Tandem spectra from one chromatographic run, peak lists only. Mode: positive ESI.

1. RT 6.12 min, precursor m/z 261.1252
<peaks>
192.176 = 30
209.974 = 73
239.939 = 52
242.917 = 100
252.898 = 82
</peaks>

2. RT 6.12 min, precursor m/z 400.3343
<peaks>
107.068 = 9
130.052 = 9
131.105 = 8
151.093 = 9
225.148 = 8
227.092 = 6
255.238 = 9
261.173 = 6
283.262 = 5
302.210 = 5
314.836 = 10
319.210 = 6
319.288 = 27
320.295 = 5
328.900 = 11
335.859 = 9
341.280 = 6
352.864 = 7
355.224 = 5
360.032 = 6
360.221 = 8
374.877 = 6
381.161 = 29
381.386 = 8
382.185 = 8
383.161 = 10
398.236 = 6
400.340 = 100
</peaks>

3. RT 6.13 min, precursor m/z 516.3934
<peaks>
95.082 = 32
101.060 = 35
117.089 = 98
146.096 = 45
177.107 = 41
183.179 = 31
189.167 = 30
192.134 = 37
227.064 = 29
227.197 = 100
234.077 = 33
248.142 = 30
287.144 = 31
288.927 = 29
304.222 = 37
309.192 = 30
338.835 = 29
353.426 = 29
389.930 = 35
409.173 = 35
413.437 = 33
418.046 = 35
432.931 = 31
456.417 = 32
473.276 = 35
502.923 = 37
512.130 = 32
513.961 = 35
</peaks>

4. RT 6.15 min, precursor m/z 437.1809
<peaks>
221.124 = 12
232.937 = 14
243.167 = 10
262.913 = 14
263.126 = 8
264.835 = 12
282.172 = 10
288.184 = 9
305.198 = 11
319.223 = 10
323.210 = 12
331.214 = 31
331.888 = 16
355.272 = 9
371.945 = 9
375.240 = 14
375.874 = 17
383.153 = 13
399.255 = 14
402.179 = 11
405.179 = 12
410.830 = 17
411.794 = 10
417.995 = 9
419.180 = 10
420.171 = 8
428.854 = 14
437.183 = 100
</peaks>

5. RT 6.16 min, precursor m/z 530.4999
<peaks>
131.097 = 46
133.085 = 32
142.003 = 32
154.107 = 53
161.132 = 46
165.107 = 42
169.209 = 30
190.944 = 35
219.151 = 30
227.199 = 71
245.134 = 29
263.242 = 37
269.027 = 30
387.251 = 27
415.282 = 40
424.169 = 32
426.520 = 38
436.858 = 35
471.322 = 40
492.275 = 46
498.650 = 53
498.986 = 50
499.143 = 31
507.498 = 100
509.779 = 46
516.491 = 34
528.006 = 42
528.265 = 41
</peaks>

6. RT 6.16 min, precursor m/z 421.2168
<peaks>
119.085 = 12
177.029 = 10
219.953 = 16
222.972 = 16
232.852 = 5
288.023 = 15
310.867 = 12
314.854 = 14
322.304 = 10
338.113 = 13
341.263 = 100
341.306 = 13
342.261 = 8
342.280 = 11
349.167 = 6
357.226 = 8
365.140 = 13
367.957 = 9
376.892 = 8
383.172 = 5
399.173 = 9
410.407 = 10
419.175 = 12
</peaks>

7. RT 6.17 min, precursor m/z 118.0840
<peaks>
82.014 = 15
118.085 = 100
</peaks>

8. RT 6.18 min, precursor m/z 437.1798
<peaks>
101.062 = 15
241.148 = 27
252.980 = 15
261.173 = 10
277.006 = 13
287.185 = 13
295.011 = 13
313.205 = 9
315.260 = 9
331.227 = 13
338.936 = 11
341.272 = 9
347.807 = 13
348.873 = 11
349.903 = 14
371.187 = 9
375.247 = 17
389.324 = 13
397.729 = 10
400.873 = 9
401.166 = 15
403.046 = 10
413.066 = 13
419.175 = 52
419.230 = 11
420.172 = 18
435.319 = 14
437.186 = 100
</peaks>

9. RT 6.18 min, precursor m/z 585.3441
<peaks>
83.049 = 10
90.062 = 9
133.086 = 8
134.083 = 9
188.104 = 11
190.118 = 12
211.084 = 11
227.198 = 47
228.187 = 9
253.214 = 17
285.205 = 12
293.142 = 11
307.212 = 12
319.227 = 9
321.379 = 10
322.119 = 9
373.131 = 9
403.330 = 8
404.263 = 12
459.329 = 10
501.297 = 10
512.767 = 9
559.432 = 10
574.355 = 11
582.840 = 11
583.347 = 18
583.430 = 9
585.348 = 100
</peaks>

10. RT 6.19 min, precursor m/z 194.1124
<peaks>
81.070 = 19
135.043 = 20
169.992 = 24
174.971 = 35
176.980 = 20
177.059 = 7
194.115 = 100
</peaks>

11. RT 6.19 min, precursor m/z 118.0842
<peaks>
90.524 = 16
118.084 = 100
</peaks>

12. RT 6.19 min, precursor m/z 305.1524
<peaks>
98.106 = 13
107.085 = 11
115.075 = 17
203.908 = 12
247.162 = 10
282.076 = 8
288.974 = 10
303.124 = 8
303.173 = 11
305.155 = 100
</peaks>

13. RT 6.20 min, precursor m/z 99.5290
<peaks>
81.938 = 15
83.671 = 8
88.025 = 43
88.648 = 11
90.525 = 100
91.026 = 29
</peaks>

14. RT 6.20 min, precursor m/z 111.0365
<peaks>
74.931 = 53
87.002 = 21
88.024 = 100
100.027 = 13
</peaks>

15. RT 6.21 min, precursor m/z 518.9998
<peaks>
133.083 = 35
177.110 = 25
227.201 = 62
228.200 = 54
253.216 = 27
288.090 = 22
291.274 = 22
308.142 = 25
309.274 = 26
329.163 = 21
349.180 = 20
362.771 = 23
388.890 = 22
398.275 = 21
415.914 = 25
417.730 = 28
450.856 = 21
473.976 = 19
474.340 = 21
484.804 = 25
507.498 = 100
510.505 = 25
511.533 = 22
515.794 = 31
516.211 = 22
516.806 = 41
517.358 = 27
517.403 = 38
</peaks>

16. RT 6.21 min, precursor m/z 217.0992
<peaks>
196.444 = 100
198.046 = 59
</peaks>

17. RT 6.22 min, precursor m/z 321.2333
<peaks>
211.169 = 26
214.910 = 23
226.201 = 18
233.897 = 29
282.899 = 23
293.020 = 7
299.894 = 19
302.217 = 9
302.885 = 9
303.226 = 27
319.220 = 26
321.234 = 100
</peaks>

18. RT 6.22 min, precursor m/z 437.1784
<peaks>
198.992 = 30
204.967 = 22
222.927 = 30
227.199 = 19
228.210 = 20
235.903 = 38
240.981 = 25
261.181 = 20
262.140 = 36
278.108 = 26
282.210 = 25
287.179 = 22
309.069 = 36
310.918 = 22
315.170 = 23
339.940 = 31
340.212 = 21
340.890 = 20
345.306 = 21
347.963 = 44
359.238 = 20
365.139 = 29
384.880 = 19
418.276 = 26
419.178 = 93
420.172 = 27
421.183 = 25
437.184 = 100
</peaks>

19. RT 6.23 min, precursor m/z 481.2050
<peaks>
137.132 = 21
140.056 = 21
189.037 = 23
215.084 = 31
223.131 = 26
224.142 = 24
225.155 = 23
233.067 = 22
241.141 = 40
242.154 = 30
243.164 = 24
251.076 = 37
269.178 = 31
277.153 = 22
305.192 = 36
331.208 = 35
348.856 = 44
375.243 = 47
379.351 = 26
394.823 = 20
399.235 = 23
401.259 = 100
409.223 = 25
413.801 = 23
419.208 = 32
419.265 = 86
431.220 = 20
438.193 = 22
</peaks>

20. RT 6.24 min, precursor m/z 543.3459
<peaks>
189.050 = 11
223.932 = 7
241.215 = 8
243.149 = 8
285.147 = 8
293.864 = 10
301.144 = 11
308.908 = 8
309.276 = 13
312.059 = 16
313.814 = 11
330.397 = 8
352.829 = 8
362.924 = 7
385.815 = 12
386.349 = 8
389.163 = 12
389.851 = 9
418.874 = 13
444.782 = 12
481.207 = 23
481.265 = 9
482.220 = 10
507.019 = 10
507.495 = 8
516.484 = 10
524.334 = 7
543.350 = 100
</peaks>

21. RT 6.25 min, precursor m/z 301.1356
<peaks>
125.132 = 9
166.163 = 7
193.773 = 2
237.136 = 14
239.127 = 8
264.237 = 10
271.316 = 15
275.148 = 9
278.185 = 7
279.163 = 10
281.140 = 9
281.902 = 8
290.996 = 3
299.044 = 5
299.253 = 6
301.136 = 100
</peaks>

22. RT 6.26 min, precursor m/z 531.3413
<peaks>
133.085 = 22
190.046 = 17
196.065 = 13
209.185 = 14
221.131 = 16
240.102 = 15
245.144 = 17
253.224 = 15
255.218 = 26
272.150 = 13
293.282 = 13
309.358 = 19
350.177 = 14
350.890 = 14
371.272 = 13
386.466 = 17
407.065 = 13
413.314 = 15
472.289 = 13
480.017 = 20
483.320 = 13
506.814 = 22
508.611 = 21
511.777 = 18
519.499 = 14
529.327 = 34
529.658 = 13
531.348 = 100
</peaks>

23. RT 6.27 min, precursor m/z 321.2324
<peaks>
135.117 = 20
137.130 = 6
166.921 = 4
183.136 = 17
219.042 = 20
234.922 = 24
263.082 = 13
275.150 = 47
276.159 = 23
294.729 = 3
301.026 = 21
301.225 = 12
304.149 = 21
319.223 = 25
321.234 = 100
</peaks>

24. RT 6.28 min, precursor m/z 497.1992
<peaks>
91.061 = 15
100.992 = 14
144.978 = 10
172.973 = 13
174.943 = 15
181.000 = 11
192.951 = 16
195.118 = 11
223.102 = 11
239.094 = 12
272.959 = 12
275.115 = 13
278.148 = 11
280.233 = 10
281.150 = 13
292.969 = 11
293.123 = 33
303.117 = 13
351.242 = 13
359.116 = 14
360.873 = 14
385.080 = 16
386.471 = 11
403.078 = 11
455.175 = 13
464.125 = 10
481.250 = 11
497.206 = 100
</peaks>

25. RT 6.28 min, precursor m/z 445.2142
<peaks>
123.003 = 16
149.136 = 15
189.030 = 21
199.118 = 29
202.962 = 61
207.054 = 19
209.149 = 14
220.969 = 100
221.150 = 21
233.151 = 14
247.245 = 26
251.088 = 22
251.215 = 18
271.919 = 26
290.850 = 18
293.867 = 26
333.098 = 73
360.812 = 13
363.303 = 41
364.312 = 30
408.151 = 14
419.164 = 13
420.206 = 19
422.034 = 14
425.332 = 18
429.861 = 17
436.458 = 25
443.313 = 30
</peaks>

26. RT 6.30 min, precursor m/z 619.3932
<peaks>
89.064 = 3
93.068 = 3
109.100 = 4
117.088 = 4
221.134 = 3
233.066 = 3
241.212 = 3
257.081 = 3
277.096 = 5
287.837 = 4
322.146 = 3
333.243 = 3
344.820 = 4
351.957 = 5
359.234 = 3
369.891 = 3
387.243 = 4
397.836 = 4
413.223 = 3
417.878 = 3
450.757 = 3
452.243 = 4
461.243 = 3
516.297 = 5
597.735 = 5
609.302 = 4
617.371 = 3
619.397 = 100
</peaks>

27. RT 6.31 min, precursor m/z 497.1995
<peaks>
101.058 = 19
133.084 = 31
170.119 = 15
190.983 = 20
221.109 = 16
236.144 = 18
253.220 = 18
254.949 = 34
255.869 = 22
290.148 = 18
293.119 = 45
295.146 = 17
303.123 = 16
323.830 = 15
327.198 = 17
372.202 = 20
376.856 = 17
385.084 = 23
403.085 = 19
403.103 = 18
449.977 = 19
459.279 = 15
459.833 = 19
479.200 = 27
488.341 = 18
494.605 = 21
494.943 = 28
497.207 = 100
</peaks>

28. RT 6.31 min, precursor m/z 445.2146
<peaks>
117.995 = 8
123.010 = 9
166.946 = 9
202.964 = 20
220.973 = 30
225.099 = 10
234.038 = 6
253.916 = 11
269.150 = 7
315.081 = 16
333.109 = 8
334.112 = 8
350.982 = 10
366.801 = 6
378.811 = 10
395.322 = 9
402.167 = 7
403.161 = 6
405.279 = 4
416.024 = 9
424.928 = 9
426.465 = 9
428.833 = 11
438.216 = 8
441.042 = 10
442.914 = 7
443.297 = 100
445.220 = 38
</peaks>

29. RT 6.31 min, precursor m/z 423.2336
<peaks>
113.134 = 26
155.075 = 36
198.989 = 100
215.019 = 21
227.196 = 17
228.197 = 19
274.150 = 4
295.154 = 18
296.870 = 20
309.245 = 26
312.107 = 16
354.174 = 7
354.739 = 7
356.422 = 5
375.192 = 21
403.168 = 31
404.179 = 19
405.144 = 21
405.266 = 16
405.305 = 20
406.811 = 18
415.852 = 39
421.178 = 29
</peaks>

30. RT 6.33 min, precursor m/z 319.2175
<peaks>
203.176 = 18
232.927 = 50
254.867 = 77
255.225 = 74
291.896 = 98
298.688 = 71
301.211 = 48
302.214 = 100
317.119 = 49
</peaks>

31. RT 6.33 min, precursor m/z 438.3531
<peaks>
175.075 = 15
198.998 = 15
204.904 = 12
227.198 = 10
236.867 = 14
279.143 = 10
286.898 = 17
303.159 = 6
319.812 = 10
323.355 = 13
342.231 = 14
342.879 = 13
349.906 = 18
359.794 = 10
367.125 = 12
379.217 = 9
379.280 = 17
380.281 = 7
383.164 = 16
392.817 = 10
394.092 = 8
396.194 = 8
401.165 = 15
402.985 = 11
419.184 = 18
421.265 = 8
431.020 = 14
438.351 = 100
</peaks>

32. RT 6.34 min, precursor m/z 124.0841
<peaks>
124.035 = 21
124.087 = 100
</peaks>

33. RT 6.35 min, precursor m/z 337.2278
<peaks>
158.084 = 56
216.030 = 95
251.133 = 52
256.906 = 88
262.304 = 10
266.947 = 100
292.057 = 72
309.865 = 57
309.917 = 90
316.182 = 72
321.045 = 50
</peaks>

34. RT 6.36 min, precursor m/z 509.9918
<peaks>
159.123 = 16
197.119 = 14
201.023 = 15
214.908 = 11
259.083 = 15
272.913 = 11
273.129 = 15
281.136 = 18
285.246 = 10
299.151 = 12
330.878 = 12
407.858 = 11
421.243 = 11
429.325 = 10
441.085 = 14
446.837 = 10
470.823 = 13
473.747 = 16
480.263 = 17
480.488 = 10
481.257 = 13
495.378 = 16
498.482 = 17
498.651 = 12
507.348 = 12
507.505 = 100
507.800 = 15
507.998 = 13
</peaks>

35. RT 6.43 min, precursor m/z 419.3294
<peaks>
107.125 = 41
109.102 = 51
135.116 = 31
149.129 = 26
181.125 = 27
217.184 = 4
220.971 = 27
233.881 = 17
234.219 = 6
255.841 = 47
256.894 = 33
283.232 = 49
291.234 = 29
299.273 = 100
303.246 = 27
312.789 = 28
316.299 = 25
360.224 = 33
360.274 = 31
364.301 = 27
365.340 = 33
379.210 = 29
384.876 = 38
392.167 = 22
405.367 = 25
</peaks>

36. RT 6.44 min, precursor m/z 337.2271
<peaks>
82.936 = 29
189.004 = 55
248.164 = 54
264.838 = 100
293.853 = 96
296.085 = 72
296.918 = 89
308.913 = 34
335.192 = 51
</peaks>

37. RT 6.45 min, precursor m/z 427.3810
<peaks>
324.325 = 100
325.331 = 24
425.183 = 7
425.291 = 16
427.383 = 11
</peaks>

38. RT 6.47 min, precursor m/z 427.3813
<peaks>
85.028 = 11
122.065 = 7
190.124 = 6
227.091 = 6
271.160 = 6
288.921 = 9
297.910 = 7
299.905 = 7
301.201 = 6
322.244 = 5
324.323 = 100
324.404 = 9
325.332 = 34
326.334 = 6
338.199 = 13
362.854 = 6
367.168 = 5
389.152 = 5
401.883 = 5
407.176 = 5
408.180 = 12
408.250 = 5
409.271 = 7
411.150 = 4
413.846 = 7
425.186 = 5
425.832 = 4
</peaks>

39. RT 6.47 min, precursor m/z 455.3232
<peaks>
169.043 = 80
183.852 = 27
191.882 = 74
241.154 = 73
257.208 = 76
262.999 = 62
300.915 = 62
302.865 = 64
309.174 = 49
318.845 = 42
327.178 = 46
357.221 = 64
359.866 = 79
363.755 = 64
367.013 = 32
370.302 = 43
374.800 = 54
393.171 = 34
415.118 = 58
432.194 = 66
433.277 = 50
435.197 = 59
437.184 = 33
438.339 = 39
441.327 = 73
443.533 = 50
453.236 = 100
453.280 = 85
</peaks>

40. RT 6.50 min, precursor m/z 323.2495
<peaks>
121.132 = 66
215.056 = 41
223.040 = 10
259.083 = 32
264.239 = 16
277.105 = 100
277.690 = 21
278.220 = 37
283.155 = 92
286.092 = 34
286.241 = 58
289.175 = 42
294.069 = 13
295.079 = 48
299.124 = 37
299.999 = 32
301.163 = 29
301.922 = 64
303.177 = 30
306.889 = 26
316.838 = 30
</peaks>

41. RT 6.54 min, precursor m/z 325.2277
<peaks>
135.118 = 5
179.136 = 2
201.017 = 5
210.902 = 1
223.203 = 3
226.993 = 3
247.135 = 6
267.169 = 5
271.151 = 3
272.943 = 4
283.156 = 23
284.162 = 15
285.174 = 2
290.894 = 5
295.051 = 7
301.169 = 12
302.169 = 7
303.210 = 6
323.156 = 6
325.232 = 100
</peaks>

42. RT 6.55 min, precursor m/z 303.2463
<peaks>
189.043 = 51
242.900 = 78
255.252 = 80
266.140 = 37
266.935 = 37
271.146 = 49
280.889 = 53
283.153 = 71
284.156 = 52
284.178 = 55
285.246 = 100
286.246 = 34
301.174 = 66
301.369 = 10
</peaks>

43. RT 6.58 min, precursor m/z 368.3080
<peaks>
189.045 = 62
228.230 = 87
264.124 = 12
264.906 = 13
290.868 = 66
293.272 = 27
293.973 = 18
303.881 = 50
304.852 = 66
309.206 = 53
322.309 = 100
323.312 = 48
326.795 = 24
332.857 = 46
348.995 = 60
351.167 = 42
366.132 = 34
</peaks>

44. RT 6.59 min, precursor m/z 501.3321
<peaks>
177.106 = 45
183.131 = 51
207.055 = 60
250.216 = 59
251.080 = 38
255.225 = 43
256.238 = 43
267.235 = 70
306.979 = 52
331.811 = 67
332.020 = 71
342.912 = 78
364.270 = 39
391.271 = 57
413.091 = 52
423.321 = 66
441.271 = 63
443.141 = 72
443.507 = 65
446.028 = 100
454.931 = 54
474.825 = 43
480.488 = 86
486.217 = 56
486.329 = 86
498.186 = 37
</peaks>

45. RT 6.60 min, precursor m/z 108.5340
<peaks>
79.704 = 5
97.500 = 29
97.518 = 29
98.511 = 100
99.530 = 41
100.031 = 32
</peaks>

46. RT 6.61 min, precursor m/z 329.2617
<peaks>
93.068 = 37
123.115 = 45
125.129 = 19
129.051 = 30
129.088 = 30
149.129 = 27
160.063 = 32
167.140 = 19
186.156 = 33
207.173 = 37
219.207 = 49
237.220 = 100
238.197 = 6
238.223 = 47
255.232 = 24
256.230 = 36
265.240 = 27
290.891 = 14
304.090 = 17
311.254 = 58
312.189 = 36
329.264 = 22
</peaks>

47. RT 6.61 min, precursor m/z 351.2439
<peaks>
116.917 = 44
187.151 = 29
194.093 = 36
207.137 = 47
236.899 = 23
243.208 = 77
257.064 = 44
261.208 = 42
274.888 = 36
282.066 = 59
289.218 = 27
296.922 = 64
320.113 = 14
321.894 = 25
332.875 = 35
333.172 = 43
335.172 = 20
349.189 = 100
349.271 = 44
</peaks>

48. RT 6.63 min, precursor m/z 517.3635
<peaks>
89.060 = 2
133.084 = 8
144.080 = 2
177.112 = 3
219.214 = 2
240.113 = 3
251.083 = 3
255.236 = 14
256.226 = 6
280.162 = 4
281.167 = 2
283.270 = 3
317.212 = 3
333.189 = 2
339.218 = 2
377.229 = 3
393.348 = 3
405.248 = 3
409.186 = 2
413.248 = 2
427.878 = 3
429.825 = 2
437.170 = 3
454.788 = 2
507.485 = 5
507.906 = 2
514.334 = 2
517.370 = 100
</peaks>

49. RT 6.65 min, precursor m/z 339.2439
<peaks>
119.092 = 25
135.115 = 18
203.176 = 15
253.020 = 43
257.207 = 17
300.962 = 22
301.136 = 19
311.184 = 14
321.908 = 22
337.125 = 17
337.247 = 11
339.248 = 100
</peaks>

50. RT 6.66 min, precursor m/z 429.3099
<peaks>
277.093 = 3
303.124 = 4
305.165 = 2
314.838 = 4
327.215 = 5
343.210 = 4
369.233 = 3
376.844 = 4
383.289 = 1
401.241 = 2
408.866 = 3
410.309 = 3
412.488 = 1
423.211 = 3
427.170 = 4
429.316 = 100
</peaks>

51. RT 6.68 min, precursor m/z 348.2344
<peaks>
81.069 = 34
93.064 = 34
97.063 = 37
135.127 = 32
167.022 = 34
195.167 = 27
212.951 = 31
219.207 = 19
219.246 = 26
223.052 = 73
230.131 = 32
237.219 = 28
239.227 = 29
255.234 = 27
260.912 = 38
272.159 = 11
289.130 = 22
293.176 = 61
302.136 = 32
311.187 = 48
311.260 = 25
312.187 = 32
312.263 = 39
313.260 = 26
329.194 = 100
329.269 = 72
330.199 = 27
330.274 = 24
</peaks>

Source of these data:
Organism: Homo sapiens
Acquired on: maXis
Preparation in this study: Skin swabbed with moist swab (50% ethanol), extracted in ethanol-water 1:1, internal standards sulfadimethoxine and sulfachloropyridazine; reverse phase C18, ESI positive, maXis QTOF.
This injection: clinical group: healthy; material: facial skin swab; method: C18 reverse phase, ESI positive, maXis; extract: ethanol-water 1:1
Title: Shiseido skin samples
